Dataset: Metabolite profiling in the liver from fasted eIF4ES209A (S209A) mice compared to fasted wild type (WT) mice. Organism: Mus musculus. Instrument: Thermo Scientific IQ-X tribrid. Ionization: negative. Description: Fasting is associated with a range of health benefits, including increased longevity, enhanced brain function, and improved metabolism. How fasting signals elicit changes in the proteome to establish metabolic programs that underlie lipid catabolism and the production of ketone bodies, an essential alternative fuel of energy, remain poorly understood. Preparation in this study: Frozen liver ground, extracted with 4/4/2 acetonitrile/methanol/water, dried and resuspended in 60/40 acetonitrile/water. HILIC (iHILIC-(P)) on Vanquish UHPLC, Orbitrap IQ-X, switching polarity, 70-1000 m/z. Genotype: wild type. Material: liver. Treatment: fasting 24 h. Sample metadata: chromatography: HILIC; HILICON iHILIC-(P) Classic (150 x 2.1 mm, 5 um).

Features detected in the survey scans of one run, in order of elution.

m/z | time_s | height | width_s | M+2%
270.061 | 170 | 4.0e4 | 9 | -
168.067 | 170 | 3.3e4 | 11 | -
225.150 | 170 | 2.9e4 | 12 | -
238.022 | 170 | 2.7e4 | 11 | -
153.019 | 170 | 2.6e4 | 8 | -
102.038 | 170 | 2.5e4 | 9 | -
261.055 | 170 | 2.4e4 | 21 | -
365.197 | 170 | 2.4e4 | 14 | -
220.029 | 170 | 2.3e4 | 21 | -
186.041 | 170 | 2.1e4 | 9 | -
505.151 | 170 | 2.1e4 | 6 | -
107.036 | 170 | 1.9e4 | 11 | -
160.957 | 170 | 1.7e4 | 6 | -
206.944 | 170 | 1.7e4 | 6 | -
616.223 | 170 | 1.6e4 | 14 | -
176.058 | 170 | 1.5e4 | 11 | -
107.050 | 170 | 1.4e4 | 9 | -
249.076 | 170 | 1.4e4 | 9 | -
301.660 | 170 | 1.4e4 | 23 | -
141.056 | 170 | 1.3e4 | 12 | -
594.241 | 172 | 1.6e5 | 14 | 11
116.035 | 172 | 9.2e4 | 11 | -
297.615 | 172 | 8.9e4 | 14 | -
274.093 | 172 | 7.6e4 | 11 | -
246.044 | 172 | 4.7e4 | 9 | -
126.056 | 172 | 2.9e4 | 14 | -
172.062 | 172 | 2.8e4 | 18 | -
108.997 | 172 | 2.4e4 | 6 | -
96.046 | 172 | 2.4e4 | 12 | -
236.024 | 172 | 2.4e4 | 8 | -
218.013 | 172 | 1.9e4 | 8 | -
334.133 | 172 | 1.3e4 | 12 | -
805.329 | 172 | 1.3e4 | 14 | -
216.088 | 172 | 1.2e4 | 15 | -
229.145 | 173 | 1.2e5 | 12 | -
114.069 | 173 | 8.4e4 | 12 | -
180.034 | 173 | 7.6e4 | 18 | -
120.997 | 173 | 7.3e4 | 9 | -
207.994 | 173 | 7.0e4 | 14 | -
168.999 | 173 | 2.4e4 | 8 | -
